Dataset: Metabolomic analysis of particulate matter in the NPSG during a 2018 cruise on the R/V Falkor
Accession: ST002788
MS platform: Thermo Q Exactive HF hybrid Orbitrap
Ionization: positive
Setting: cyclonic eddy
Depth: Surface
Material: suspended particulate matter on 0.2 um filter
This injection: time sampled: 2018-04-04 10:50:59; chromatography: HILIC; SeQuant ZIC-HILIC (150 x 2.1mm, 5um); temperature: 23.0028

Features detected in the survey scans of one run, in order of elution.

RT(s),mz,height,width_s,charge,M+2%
538,144.113,4.6e4,10,-,-
538,486.973,3.7e4,11,-,-
539,90.055,1.8e5,15,-,-
540,166.136,5.9e4,19,-,-
540,182.067,5.7e4,9,-,-
540,223.063,5.5e4,17,-,-
540,292.927,3.9e4,11,-,-
540,84.081,3.6e4,11,-,-
541,189.123,7.1e4,27,-,-
541,580.557,4.9e4,14,-,-
541,275.956,4.9e4,20,-,-
541,243.123,4.7e4,10,-,-
541,391.284,4.0e4,11,-,-
543,290.269,3.9e4,11,-,-
544,607.560,4.9e4,33,-,-
544,237.148,4.1e4,14,-,-
544,399.041,3.7e4,6,-,-
545,88.064,1.3e5,80,-,-
545,234.041,6.7e4,65,-,-
545,605.562,4.7e4,5,-,-
545,160.108,4.7e4,5,-,-
545,249.185,3.6e4,12,-,-
546,215.093,3.8e4,11,-,-
546,291.038,3.7e4,8,-,-
547,581.555,5.5e4,5,-,-
547,198.149,4.3e4,9,-,-
547,173.991,3.6e4,14,-,-
548,329.134,1.6e5,19,-,-
549,115.123,1.7e5,10,-,-
549,248.149,5.1e4,10,-,-
549,167.074,4.7e4,6,-,-
549,157.086,4.5e4,6,-,-
549,213.148,4.0e4,12,-,-
550,191.074,2.4e5,13,-,-
550,289.041,2.1e5,56,-,-
550,552.559,1.7e5,44,-,-
550,710.570,1.1e5,25,-,-
550,500.054,1.0e5,42,-,-
550,360.507,6.9e4,50,-,-
550,598.022,6.4e4,20,-,-
550,167.958,5.0e4,17,-,-
550,234.134,4.6e4,15,-,-
550,174.011,4.1e4,20,-,-
551,557.053,2.5e5,38,-,-
551,286.044,6.0e4,28,-,-
551,345.002,4.1e4,12,-,-
551,99.081,4.0e4,6,-,-
552,311.548,2.7e5,48,-,-
552,364.552,2.4e5,29,-,-
552,175.108,1.2e5,11,-,-
552,422.547,1.1e5,26,-,-
552,725.049,4.6e4,38,-,-
552,225.123,4.3e4,9,-,-
552,344.041,2.7e5,56,-,-
552,71.038,2.0e5,49,-,-
552,526.557,7.3e4,21,-,-
552,183.160,6.6e4,13,-,-
552,764.021,5.6e4,28,-,-
552,877.566,5.1e4,18,-,-
553,714.565,1.9e5,36,-,-
553,553.558,1.9e5,38,-,-
553,232.044,1.4e5,65,-,-
553,551.561,1.4e5,46,-,-
553,548.065,9.4e4,39,-,-
553,869.080,9.4e4,28,-,-
553,872.575,7.2e4,26,-,-
553,469.560,5.4e4,21,-,-
553,156.102,4.4e4,6,-,-
554,87.092,2.2e5,6,-,-
554,416.556,1.6e5,31,-,-
554,449.048,1.4e5,49,-,-
554,116.107,1.4e5,6,-,-
554,105.104,9.0e4,5,-,-
554,577.562,7.8e4,12,-,-
554,148.061,7.3e4,5,-,-
554,368.546,7.1e4,21,-,-
554,161.063,7.0e4,21,-,-
554,605.562,6.8e4,10,-,-
554,879.065,5.5e4,26,-,-
554,140.082,4.9e4,12,-,-
555,664.058,2.0e5,47,-,-
555,712.568,2.0e5,33,-,-
555,122.071,1.8e5,10,-,-
555,90.092,1.7e5,6,-,-
555,153.984,1.5e5,57,-,-
555,204.123,1.1e5,9,-,-
555,475.551,7.1e4,17,-,-
555,100.112,6.4e4,17,-,-
555,602.068,5.3e4,17,-,-
555,446.552,4.4e4,20,-,-
555,194.070,4.1e4,32,-,-
556,397.044,1.6e5,55,-,-
556,394.048,1.3e5,28,-,-
556,184.144,1.2e5,6,-,-
556,60.081,1.2e5,5,-,-
556,741.564,6.1e4,26,1,-
556,717.560,5.6e4,29,-,-
556,445.554,5.3e4,11,-,-
556,196.067,4.3e4,39,-,-
556,415.558,3.8e4,17,-,-
557,472.555,2.0e5,26,-,-
557,870.080,2.0e5,28,-,-
557,762.025,1.2e5,23,1,-
557,140.107,9.9e4,8,-,-
557,760.028,9.2e4,50,-,-
557,172.144,8.9e4,4,-,-
557,550.562,8.8e4,32,-,-
557,601.068,7.6e4,12,-,-
557,556.553,6.7e4,24,-,-
557,227.326,5.3e4,14,-,-
557,603.015,5.3e4,30,-,-
557,507.045,4.6e4,25,-,-
557,604.563,3.5e4,8,-,-
558,723.052,2.6e5,52,-,-
558,713.566,2.5e5,35,-,-
558,310.550,1.8e5,38,-,-
558,443.057,1.6e5,29,-,-
558,554.556,1.6e5,36,-,-
558,86.097,1.6e5,4,-,-
558,878.068,1.6e5,30,-,-
558,473.553,1.5e5,28,-,-
558,134.118,1.5e5,4,-,-
558,144.113,1.3e5,4,-,-
558,474.552,1.1e5,22,-,-
558,558.051,1.1e5,35,-,-
558,555.555,1.0e5,30,-,-
558,314.544,1.0e5,11,-,-
558,873.573,9.4e4,21,-,-
558,138.103,9.4e4,6,-,-
558,358.510,9.0e4,29,-,-
558,580.558,7.1e4,19,-,-
558,738.570,6.6e4,17,-,-
558,758.030,5.8e4,25,-,-
558,95.546,5.2e4,23,-,-
558,737.572,5.0e4,16,-,-
558,153.113,4.3e4,4,-,-
558,447.551,4.1e4,12,-,-
559,312.547,2.7e5,48,-,-
559,366.549,2.6e5,37,-,-
559,126.103,2.0e5,5,-,-
559,720.055,2.0e5,52,-,-
559,231.134,2.0e5,4,-,-
559,715.565,1.9e5,29,-,-
559,109.076,1.6e5,5,-,-
559,151.087,1.5e5,5,-,-
559,452.045,1.4e5,52,-,-
559,85.077,1.3e5,6,-,-
559,819.072,1.0e5,36,-,-
559,601.018,9.2e4,36,-,-
559,99.092,9.0e4,5,-,-
559,524.560,8.5e4,20,-,-
559,527.555,7.8e4,20,1,-
559,170.140,7.8e4,4,-,-
559,817.075,7.3e4,29,-,-
559,659.063,6.4e4,21,-,-
559,170.129,4.7e4,4,-,-
559,880.064,4.6e4,10,-,-
559,743.562,4.6e4,9,-,-
559,718.558,3.9e4,8,-,-
560,128.118,2.3e5,6,-,-
560,112.087,1.2e5,5,-,-
560,114.103,1.2e5,5,-,-
560,121.076,9.0e4,4,-,-
560,139.098,8.8e4,6,-,-
560,666.054,8.0e4,49,-,-
560,599.021,7.9e4,36,-,-
560,440.012,5.0e4,17,-,-
560,361.505,4.7e4,17,-,-
561,549.065,2.6e5,38,-,-
561,187.108,2.2e5,6,-,-
561,505.048,2.0e5,49,-,-
561,111.039,2.0e5,37,-,-
561,103.051,1.9e5,38,-,-
561,313.545,1.8e5,42,-,-
561,86.072,1.7e5,6,-,-
561,711.569,1.6e5,28,-,-
561,821.070,1.2e5,29,-,-
561,525.558,1.1e5,26,-,-
561,579.560,8.6e4,17,-,-
561,309.551,6.3e4,29,-,-
561,739.568,5.9e4,33,-,-
561,661.060,5.5e4,35,-,-
561,127.098,5.2e4,8,-,-
561,439.013,4.5e4,23,-,-
561,870.578,4.5e4,10,-,-
561,115.059,4.4e4,12,-,-
561,327.964,4.0e4,37,-,-
562,153.090,2.4e5,4,-,-
562,341.045,2.2e5,42,-,-
562,421.549,2.1e5,34,-,-
562,392.051,2.0e5,37,-,-
562,708.074,1.6e5,38,-,-
562,611.054,1.3e5,37,-,-
562,716.562,1.1e5,28,-,-
562,610.055,1.1e5,33,-,-
562,498.057,1.1e5,7,-,-
562,470.558,1.1e5,27,-,-
562,874.572,1.0e5,25,-,-
562,390.054,9.8e4,19,-,-
562,221.957,9.6e4,46,-,-
562,73.035,7.6e4,49,-,-
562,578.562,6.7e4,37,-,-
562,740.566,6.6e4,27,-,-
562,722.052,6.0e4,52,-,-
562,418.053,5.1e4,7,-,-
562,419.052,4.8e4,15,-,-
562,367.094,3.8e4,4,-,-
563,877.069,2.3e5,23,-,-
563,761.027,1.2e5,40,-,-
563,654.072,8.5e4,44,-,-
563,759.029,7.2e4,29,-,-
563,876.569,7.1e4,20,-,-
563,823.066,6.9e4,28,-,-
563,581.557,5.4e4,11,-,-
563,174.004,4.7e4,44,-,-
563,825.063,4.5e4,10,-,-
563,315.543,3.6e4,7,-,-
563,600.019,1.1e5,29,-,-
563,871.576,6.7e4,26,-,-
563,115.557,6.4e4,21,-,-
563,206.987,6.0e4,54,-,-
563,325.966,5.2e4,36,-,-
564,604.064,2.6e5,43,-,-
564,471.557,1.9e5,14,-,-
564,184.967,1.0e5,26,-,-
564,875.570,7.6e4,31,-,-
565,363.553,1.5e5,31,-,-
565,121.089,8.1e4,12,-,-
565,502.002,4.2e4,15,-,-
567,100.087,6.4e4,37,-,-
568,219.960,1.6e5,59,-,-
568,367.547,1.6e5,35,-,-
568,167.958,5.5e4,24,-,-
568,343.005,4.8e4,16,-,-
568,76.027,4.5e4,8,-,-
568,597.024,4.0e4,8,-,-
569,186.971,7.0e4,35,-,-
569,141.067,5.2e4,48,-,-
569,95.047,3.6e4,17,-,-
570,104.082,1.3e5,22,-,-
570,174.988,1.1e5,43,-,-
570,234.989,8.0e4,28,-,-
570,238.984,6.0e4,54,-,-
571,217.963,1.0e5,58,-,-
571,236.987,9.0e4,65,-,-
571,359.508,7.5e4,51,-,-
571,500.005,4.2e4,18,-,-
572,602.017,9.0e4,24,-,-
572,173.992,5.7e4,23,-,-
572,130.980,5.0e4,18,-,-
572,188.968,4.5e4,24,-,-
572,369.494,4.3e4,17,-,-
573,183.983,2.7e5,59,1,38
573,156.978,2.5e5,66,-,-
573,181.069,2.2e5,18,-,-
573,366.499,6.3e4,17,-,-
574,168.954,2.0e5,28,-,-
574,117.955,1.5e5,24,-,-
574,365.500,4.4e4,17,-,-
574,345.003,3.8e4,8,-,-
574,75.100,3.6e4,13,-,-
574,209.981,2.4e5,58,-,-
574,170.958,1.9e5,27,-,-
574,172.007,1.8e5,66,-,-
574,176.992,1.0e5,23,-,-
574,182.970,8.9e4,28,-,-
574,368.496,7.5e4,13,-,-
574,93.022,6.7e4,22,-,-
574,133.968,5.2e4,28,-,-
574,486.974,3.8e4,18,-,-
575,181.986,2.4e5,69,-,-
575,347.145,1.5e5,10,-,-
575,162.076,1.1e5,9,-,-
575,202.003,7.1e4,24,-,-
575,128.983,6.9e4,43,-,-
575,716.025,6.0e4,15,-,-
575,200.002,6.0e4,51,-,-
576,170.010,2.0e5,75,-,-
576,263.932,7.7e4,13,-,-
576,208.984,6.0e4,40,-,-
576,387.846,5.6e4,8,-,-
576,722.016,5.0e4,14,-,-
576,211.978,4.5e4,25,-,-
576,249.185,3.8e4,13,-,-
576,186.965,3.6e4,28,-,-
577,277.953,1.4e5,15,-,-
577,265.929,1.1e5,17,-,-
577,718.021,8.2e4,19,-,-
577,267.926,7.5e4,15,-,-
577,236.926,5.0e4,14,-,-
578,293.923,9.6e4,22,-,-
578,301.906,8.7e4,13,-,-
578,216.021,7.1e4,52,-,-
578,213.981,7.1e4,29,-,-
578,303.902,6.1e4,12,-,-
578,299.909,6.1e4,10,-,-
578,352.160,5.9e4,12,-,-
578,160.977,5.4e4,24,-,-
579,200.043,2.6e5,40,-,-
579,293.931,2.5e5,17,-,-
579,275.956,1.2e5,16,-,-
579,200.962,9.9e4,14,-,-
579,214.017,9.6e4,27,-,-
579,174.010,6.3e4,19,-,-
579,305.907,4.9e4,21,-,-
579,277.906,3.9e4,6,-,-
580,250.907,1.3e5,18,-,-
580,212.020,1.2e5,82,-,-
580,295.928,1.1e5,14,-,-
580,383.852,8.0e4,13,-,-
580,385.849,7.6e4,14,-,-
580,254.901,6.0e4,16,-,-
580,158.081,5.7e4,17,-,-
580,258.991,5.7e4,9,-,-
580,260.988,5.5e4,12,-,-
580,399.830,4.7e4,6,-,-
580,172.955,4.7e4,24,-,-
581,252.904,1.5e5,17,-,-
581,292.927,9.1e4,16,-,-
581,99.980,7.9e4,28,-,-
581,157.987,7.4e4,35,-,-
581,279.950,6.6e4,15,-,-
581,95.049,5.7e4,11,-,-
581,401.826,4.2e4,6,-,-
582,198.965,1.4e5,11,-,-
582,145.001,1.1e5,25,-,-
582,218.960,8.6e4,6,-,-
582,294.885,8.2e4,10,-,-
582,216.963,8.1e4,6,-,-
582,234.938,7.1e4,6,-,-
582,292.888,6.6e4,9,-,-
582,296.882,5.5e4,8,-,-
582,234.974,4.2e4,5,-,-
582,115.557,4.0e4,8,-,-
583,257.989,2.4e5,9,-,-
583,259.987,2.4e5,7,-,-
583,185.031,1.9e5,31,-,-
583,202.041,1.2e5,27,-,-
583,261.984,9.1e4,7,-,-
583,242.987,8.8e4,9,-,-
583,232.941,8.5e4,6,-,-
583,161.033,7.3e4,9,-,-
583,256.987,6.8e4,5,-,-
584,244.984,5.9e4,7,-,-
584,217.008,5.5e4,7,-,-
584,258.984,5.5e4,4,-,-
584,286.976,5.2e4,5,-,-
584,105.045,4.4e4,51,-,-
585,214.974,2.7e5,11,-,-
585,130.086,2.6e5,208,-,-
585,161.014,2.5e5,32,-,-
585,110.072,2.0e5,163,-,-
585,216.972,1.4e5,9,-,-
585,159.076,7.1e4,20,-,-
585,180.999,6.0e4,17,-,-
585,139.972,5.3e4,6,-,-
585,148.043,4.7e4,12,-,-
585,226.144,4.6e4,8,-,-
585,82.053,4.4e4,8,-,-
585,167.154,4.4e4,21,-,-
585,290.269,4.2e4,13,-,-
586,165.051,2.3e5,194,-,-
586,166.071,2.1e5,194,-,-
586,241.019,1.9e5,190,-,-
586,179.054,1.1e5,195,-,-
586,217.107,9.7e4,51,-,-
586,196.133,8.6e4,111,-,-
586,210.076,7.8e4,15,-,-
586,214.107,6.7e4,33,-,-
586,185.026,6.6e4,18,-,-
586,131.082,5.9e4,23,-,-
586,268.154,4.7e4,6,-,-
587,152.107,8.8e4,299,-,-
587,396.970,7.3e4,75,-,-
587,157.980,7.0e4,189,-,-
587,129.066,5.7e4,8,-,-
587,352.980,5.0e4,17,-,-
587,119.069,4.3e4,10,-,-
587,269.011,2.5e5,192,-,-
587,156.077,1.7e5,17,-,-
587,218.139,1.5e5,41,-,-
587,83.015,1.3e5,194,-,-
587,151.087,1.1e5,362,-,-
587,230.044,1.0e5,13,-,-
587,275.124,8.7e4,12,-,-
587,250.111,8.4e4,9,-,-
587,142.010,7.2e4,32,-,-
587,232.984,5.8e4,37,-,-
587,188.092,5.8e4,27,-,-
587,222.149,5.6e4,14,-,-
587,245.138,5.4e4,30,-,-
587,253.180,4.5e4,7,-,-
587,390.212,4.2e4,6,-,-
587,251.164,3.9e4,9,-,-
588,314.997,1.1e5,16,-,-
588,250.128,9.3e4,135,-,-
588,158.077,6.3e4,15,-,-
588,280.139,4.7e4,8,-,-
588,103.087,3.8e4,6,-,-
589,206.102,2.0e5,25,-,-
